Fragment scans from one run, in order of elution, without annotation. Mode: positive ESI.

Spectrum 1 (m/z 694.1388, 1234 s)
main peaks (> 20 %): 600.098; 506.061; 524.058; 431.020; 601.092
other peaks (≤ 20 %): 574.417; 599.058

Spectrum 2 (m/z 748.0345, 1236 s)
main peaks (> 20 %): 693.986; 132.989; 243.980; 543.952; 675.988; 248.924
other peaks (≤ 20 %): 730.441; 562.940; 134.079; 503.992; 464.386; 563.917; 715.413; 655.970

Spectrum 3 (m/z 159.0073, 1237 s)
main peaks (> 20 %): 64.977

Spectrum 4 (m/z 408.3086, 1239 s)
main peaks (> 20 %): 81.019; 323.247
other peaks (≤ 20 %): 236.159; 94.018; 362.291

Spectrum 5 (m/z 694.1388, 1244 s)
main peaks (> 20 %): 600.088; 694.145; 506.055
other peaks (≤ 20 %): 413.018; 412.011; 133.082; 335.988; 482.156

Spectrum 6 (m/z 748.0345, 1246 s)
main peaks (> 20 %): 693.989; 675.978; 385.234; 299.924
other peaks (≤ 20 %): 330.138; 748.044; 480.003; 259.936; 694.978; 635.994; 452.937; 551.325; 250.900

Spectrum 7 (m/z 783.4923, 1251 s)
main peaks (> 20 %): 121.048; 551.312; 57.067
other peaks (≤ 20 %): 383.126; 748.942; 679.092

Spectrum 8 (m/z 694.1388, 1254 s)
main peaks (> 20 %): 506.050
other peaks (≤ 20 %): 694.136; 600.090; 150.005; 410.967

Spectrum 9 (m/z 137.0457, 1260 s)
main peaks (> 20 %): 137.042; 92.020
other peaks (≤ 20 %): 82.065

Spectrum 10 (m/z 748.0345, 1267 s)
main peaks (> 20 %): 693.975; 635.944; 538.308
other peaks (≤ 20 %): 655.950; 675.983; 556.246; 297.922; 347.964; 270.915; 501.261

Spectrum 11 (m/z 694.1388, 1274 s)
main peaks (> 20 %): 694.143; 600.096; 506.078; 77.039
other peaks (≤ 20 %): 676.390; 207.104; 524.062; 507.046; 489.015

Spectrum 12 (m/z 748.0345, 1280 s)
main peaks (> 20 %): 693.986; 541.960; 328.955; 460.003; 451.945
other peaks (≤ 20 %): 89.061; 297.924; 563.950; 299.909; 435.944; 499.995; 656.938; 676.065; 460.984

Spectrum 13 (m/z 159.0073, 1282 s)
main peaks (> 20 %): 64.978
other peaks (≤ 20 %): 99.540

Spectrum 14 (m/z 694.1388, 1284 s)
main peaks (> 20 %): 694.147; 506.051; 600.092; 214.038
other peaks (≤ 20 %): 600.519; 326.081; 601.107; 494.384; 384.783; 660.437; 569.611

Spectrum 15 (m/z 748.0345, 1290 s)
main peaks (> 20 %): 693.984; 469.961; 287.938
other peaks (≤ 20 %): 431.941; 581.953; 694.982; 563.974; 635.928; 630.028; 675.997; 748.041; 479.995

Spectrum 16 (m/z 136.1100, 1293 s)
main peaks (> 20 %): 136.111; 121.087

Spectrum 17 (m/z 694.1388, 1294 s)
main peaks (> 20 %): 694.142; 600.092; 506.056; 680.594
other peaks (≤ 20 %): 412.999; 601.146; 597.453

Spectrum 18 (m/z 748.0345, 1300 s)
main peaks (> 20 %): 693.997; 748.034; 55.053; 173.016; 523.968; 469.902
other peaks (≤ 20 %): 543.975; 340.929; 675.975; 500.026; 581.920; 285.027

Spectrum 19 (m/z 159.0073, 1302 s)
main peaks (> 20 %): 64.979; 138.927
other peaks (≤ 20 %): 51.691

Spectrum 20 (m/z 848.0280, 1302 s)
main peaks (> 20 %): 808.002; 736.997; 848.016; 675.954; 276.955; 563.980
other peaks (≤ 20 %): 99.987; 419.909

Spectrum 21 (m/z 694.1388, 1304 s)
main peaks (> 20 %): 600.090; 694.136; 506.048
other peaks (≤ 20 %): 524.060; 605.665; 507.044; 605.933; 429.993; 601.080

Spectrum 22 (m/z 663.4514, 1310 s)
main peaks (> 20 %): 495.261; 439.193
other peaks (≤ 20 %): 611.597; 369.942; 439.320

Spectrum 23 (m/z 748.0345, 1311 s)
main peaks (> 20 %): 693.991
other peaks (≤ 20 %): 144.942; 676.991; 248.926; 357.164; 348.993; 675.999

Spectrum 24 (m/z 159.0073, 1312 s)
main peaks (> 20 %): 64.977
other peaks (≤ 20 %): 63.301

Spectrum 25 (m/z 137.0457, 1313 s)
main peaks (> 20 %): 137.048
other peaks (≤ 20 %): 93.069

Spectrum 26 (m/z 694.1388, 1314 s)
main peaks (> 20 %): 694.131; 506.053; 600.104; 214.037; 528.144
other peaks (≤ 20 %): 524.054; 368.020; 525.965; 413.044; 318.976; 499.171; 460.823

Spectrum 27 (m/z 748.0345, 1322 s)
main peaks (> 20 %): 693.991; 748.031; 592.025; 403.955; 521.268
other peaks (≤ 20 %): 460.028; 480.006; 688.416; 675.982

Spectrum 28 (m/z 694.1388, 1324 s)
main peaks (> 20 %): 600.106; 694.137; 506.059
other peaks (≤ 20 %): 412.016; 507.050; 293.995; 506.182; 507.110

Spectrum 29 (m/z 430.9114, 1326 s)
main peaks (> 20 %): 64.976; 158.955

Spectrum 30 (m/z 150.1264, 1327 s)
main peaks (> 20 %): 150.130
other peaks (≤ 20 %): 135.099

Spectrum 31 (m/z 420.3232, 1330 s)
main peaks (> 20 %): 58.075
other peaks (≤ 20 %): 171.133; 65.616

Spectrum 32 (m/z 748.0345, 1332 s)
main peaks (> 20 %): 693.976; 55.056; 675.962; 581.972; 109.093
other peaks (≤ 20 %): 592.009; 419.959; 287.969; 390.226; 420.088

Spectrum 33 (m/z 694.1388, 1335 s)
main peaks (> 20 %): 600.100; 506.052; 694.146
other peaks (≤ 20 %): 430.007

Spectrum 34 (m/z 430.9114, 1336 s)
main peaks (> 20 %): 158.965; 69.069
other peaks (≤ 20 %): 205.521

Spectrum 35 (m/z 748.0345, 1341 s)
main peaks (> 20 %): 693.980; 89.063; 675.972; 256.967
other peaks (≤ 20 %): 225.930; 581.970; 581.511; 413.482; 341.214; 570.344; 715.400

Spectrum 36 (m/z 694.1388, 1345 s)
main peaks (> 20 %): 600.089; 506.050; 507.047; 524.061
other peaks (≤ 20 %): 351.037; 601.075

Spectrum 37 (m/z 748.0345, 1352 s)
main peaks (> 20 %): 693.988; 146.018; 236.953; 89.056; 357.948; 748.027; 655.939; 675.965
other peaks (≤ 20 %): 719.382; 525.264; 562.008; 399.844; 89.112; 450.959

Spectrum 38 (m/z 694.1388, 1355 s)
main peaks (> 20 %): 506.063; 694.144; 600.118; 214.041; 217.978
other peaks (≤ 20 %): 524.044

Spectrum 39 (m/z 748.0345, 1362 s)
main peaks (> 20 %): 693.978; 431.948; 729.446; 57.073; 543.955; 563.957
other peaks (≤ 20 %): 451.954; 675.962; 523.951; 561.954; 645.572; 236.950; 694.108

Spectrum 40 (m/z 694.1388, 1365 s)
main peaks (> 20 %): 600.094; 506.049; 601.097
other peaks (≤ 20 %): 489.019; 506.219; 661.386

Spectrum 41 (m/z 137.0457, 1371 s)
main peaks (> 20 %): 129.129

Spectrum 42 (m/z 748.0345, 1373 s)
main peaks (> 20 %): 693.993; 561.989; 635.954; 748.035; 317.943
other peaks (≤ 20 %): 543.934; 675.950; 449.954; 730.430

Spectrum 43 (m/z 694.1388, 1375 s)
main peaks (> 20 %): 506.055; 600.090
other peaks (≤ 20 %): 413.009; 215.042; 532.252; 413.122

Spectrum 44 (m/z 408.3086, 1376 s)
main peaks (> 20 %): 137.077; 250.177
other peaks (≤ 20 %): 143.029

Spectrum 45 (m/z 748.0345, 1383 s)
main peaks (> 20 %): 693.986; 748.034; 675.981
other peaks (≤ 20 %): 151.936; 391.934

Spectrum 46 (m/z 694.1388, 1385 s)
main peaks (> 20 %): 506.054; 600.091; 694.130
other peaks (≤ 20 %): 430.032; 167.971; 412.004; 81.908

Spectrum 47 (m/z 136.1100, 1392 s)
main peaks (> 20 %): 136.110
other peaks (≤ 20 %): 93.068; 93.128

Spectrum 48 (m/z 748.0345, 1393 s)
main peaks (> 20 %): 693.984; 748.036; 541.968; 369.931; 348.966; 675.973; 268.000
other peaks (≤ 20 %): 543.928; 256.972; 561.966; 683.399; 470.935

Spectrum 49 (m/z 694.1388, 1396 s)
main peaks (> 20 %): 600.094; 694.146; 506.048; 430.021; 185.026
other peaks (≤ 20 %): 213.053; 601.113; 274.215

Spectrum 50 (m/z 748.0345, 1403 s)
main peaks (> 20 %): 693.982; 397.201; 675.996; 655.962; 436.931; 389.929
other peaks (≤ 20 %): 523.949; 543.940

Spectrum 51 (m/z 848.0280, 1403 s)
main peaks (> 20 %): 807.998
other peaks (≤ 20 %): 660.942; 604.458; 410.990; 431.942; 675.969; 409.013; 207.033

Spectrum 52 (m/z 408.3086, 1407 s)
main peaks (> 20 %): 81.016; 193.145
other peaks (≤ 20 %): 250.166; 206.140

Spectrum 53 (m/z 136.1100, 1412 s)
main peaks (> 20 %): 136.112
other peaks (≤ 20 %): 121.090

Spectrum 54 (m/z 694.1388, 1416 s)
main peaks (> 20 %): 506.049; 600.095
other peaks (≤ 20 %): 412.010; 620.278; 336.030; 640.372

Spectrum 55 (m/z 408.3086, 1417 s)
main peaks (> 20 %): 81.022; 94.025; 178.112
other peaks (≤ 20 %): 278.196; 170.927

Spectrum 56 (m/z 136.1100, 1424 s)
main peaks (> 20 %): 136.110
other peaks (≤ 20 %): 121.086

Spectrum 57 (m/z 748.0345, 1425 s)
main peaks (> 20 %): 693.996; 655.954; 561.968; 675.978; 521.945
other peaks (≤ 20 %): 236.959; 66.928; 317.933; 693.786; 409.915; 543.959; 694.612; 393.032; 695.345

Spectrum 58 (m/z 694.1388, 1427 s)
main peaks (> 20 %): 506.054; 600.099; 694.141; 618.096
other peaks (≤ 20 %): 413.009; 540.545; 335.978; 524.072

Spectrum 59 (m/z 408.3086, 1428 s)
main peaks (> 20 %): 89.062; 94.024; 81.020; 95.032
other peaks (≤ 20 %): 81.069; 95.077

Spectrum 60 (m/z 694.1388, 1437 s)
main peaks (> 20 %): 600.098; 694.134; 506.054
other peaks (≤ 20 %): 214.036; 90.970; 430.044; 601.089; 370.037; 412.003; 232.936

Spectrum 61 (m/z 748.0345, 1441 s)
main peaks (> 20 %): 693.980; 479.992; 675.974; 197.982
other peaks (≤ 20 %): 235.972; 228.969; 694.915; 541.947; 248.904

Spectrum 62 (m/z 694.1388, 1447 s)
main peaks (> 20 %): 694.136; 506.057; 600.090
other peaks (≤ 20 %): 430.018; 109.064; 77.036; 601.492

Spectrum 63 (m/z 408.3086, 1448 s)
main peaks (> 20 %): 164.109; 178.119; 81.021; 108.042
other peaks (≤ 20 %): 178.204; 301.144; 164.203

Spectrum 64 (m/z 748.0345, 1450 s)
main peaks (> 20 %): 693.975; 656.980; 459.987; 212.910
other peaks (≤ 20 %): 227.931; 675.968; 695.084; 285.026; 285.063

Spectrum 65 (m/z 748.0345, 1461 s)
main peaks (> 20 %): 693.998; 629.375; 693.794; 370.952; 449.940
other peaks (≤ 20 %): 68.968; 339.929; 675.956

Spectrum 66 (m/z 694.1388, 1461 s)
main peaks (> 20 %): 600.091; 506.057; 694.133; 306.018
other peaks (≤ 20 %): 461.057

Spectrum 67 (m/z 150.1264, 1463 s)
main peaks (> 20 %): 150.128
other peaks (≤ 20 %): 132.091; 121.085

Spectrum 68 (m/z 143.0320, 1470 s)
main peaks (> 20 %): 85.064; 143.031

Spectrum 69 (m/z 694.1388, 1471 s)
main peaks (> 20 %): 600.094; 694.129; 506.048; 507.076
other peaks (≤ 20 %): 335.984; 213.057; 214.036; 507.957

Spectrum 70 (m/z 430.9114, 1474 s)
main peaks (> 20 %): 158.962; 169.095
other peaks (≤ 20 %): 64.977; 351.093; 152.123

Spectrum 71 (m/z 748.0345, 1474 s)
main peaks (> 20 %): 693.987; 748.026; 225.924
other peaks (≤ 20 %): 449.959; 675.979; 155.002; 653.966; 55.052; 592.009; 561.960; 348.958

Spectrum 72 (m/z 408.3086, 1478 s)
main peaks (> 20 %): 94.029
other peaks (≤ 20 %): 324.012; 81.017

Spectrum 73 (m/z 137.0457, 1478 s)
main peaks (> 20 %): 137.047
other peaks (≤ 20 %): 79.051

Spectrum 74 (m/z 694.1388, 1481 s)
main peaks (> 20 %): 600.102; 694.139; 506.054
other peaks (≤ 20 %): 524.060; 601.087; 412.992; 85.100; 507.043; 481.679

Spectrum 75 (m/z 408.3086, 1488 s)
main peaks (> 20 %): 192.134; 123.068; 206.156
other peaks (≤ 20 %): 271.155; 123.134

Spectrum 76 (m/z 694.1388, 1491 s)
main peaks (> 20 %): 600.096; 506.058; 694.131
other peaks (≤ 20 %): 675.422; 412.985; 123.037; 600.299

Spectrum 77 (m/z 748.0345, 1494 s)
main peaks (> 20 %): 693.987; 748.034; 177.110; 687.362
other peaks (≤ 20 %): 563.953; 543.940; 590.296; 173.001; 521.925

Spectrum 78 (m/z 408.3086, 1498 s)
main peaks (> 20 %): 81.018; 94.023; 122.058
other peaks (≤ 20 %): 311.676

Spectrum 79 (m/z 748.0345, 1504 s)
main peaks (> 20 %): 693.973; 561.978; 256.957; 748.033; 563.955
other peaks (≤ 20 %): 344.933; 675.967; 688.621; 317.932; 371.223

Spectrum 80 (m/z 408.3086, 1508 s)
main peaks (> 20 %): 178.120; 81.021; 94.020
other peaks (≤ 20 %): 390.293

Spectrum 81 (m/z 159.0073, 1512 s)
main peaks (> 20 %): 64.977
other peaks (≤ 20 %): 130.539; 123.488

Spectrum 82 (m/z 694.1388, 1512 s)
main peaks (> 20 %): 694.137; 506.057; 600.103
other peaks (≤ 20 %): 383.055

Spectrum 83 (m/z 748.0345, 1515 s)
main peaks (> 20 %): 693.990; 276.971; 297.924; 652.366; 716.393; 562.101; 748.029
other peaks (≤ 20 %): 675.974; 460.985; 228.929; 247.924; 563.964; 431.943; 304.118

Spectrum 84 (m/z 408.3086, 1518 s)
main peaks (> 20 %): 81.017; 94.025
other peaks (≤ 20 %): 250.171

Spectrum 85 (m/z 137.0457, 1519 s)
main peaks (> 20 %): 82.051; 94.039

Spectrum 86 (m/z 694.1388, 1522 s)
main peaks (> 20 %): 600.098; 506.059

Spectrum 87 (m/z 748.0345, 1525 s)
main peaks (> 20 %): 693.991; 748.031; 675.979; 655.927; 451.945; 318.911
other peaks (≤ 20 %): 479.992; 687.376; 234.991; 730.429; 661.905; 729.417; 66.090; 694.416

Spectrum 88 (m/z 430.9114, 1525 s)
main peaks (> 20 %): 64.977; 311.293
other peaks (≤ 20 %): 344.191; 283.114

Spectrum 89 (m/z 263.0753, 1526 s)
main peaks (> 20 %): 143.029
other peaks (≤ 20 %): 236.247; 143.107

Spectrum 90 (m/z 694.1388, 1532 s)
main peaks (> 20 %): 506.056; 600.093; 694.141; 524.132
other peaks (≤ 20 %): 507.072; 524.030; 523.942

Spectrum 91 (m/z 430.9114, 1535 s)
main peaks (> 20 %): 158.960

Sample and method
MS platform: 6530A Q-TOF LC/MS
Preparation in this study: Standards analysed by LC-MS/MS on an Agilent 6530A Q-TOF with collision energies of 10, 20 and 30 eV.
Run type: standard
Title: Schizokinen and its analogues - MS2 - molecular networking
Accession: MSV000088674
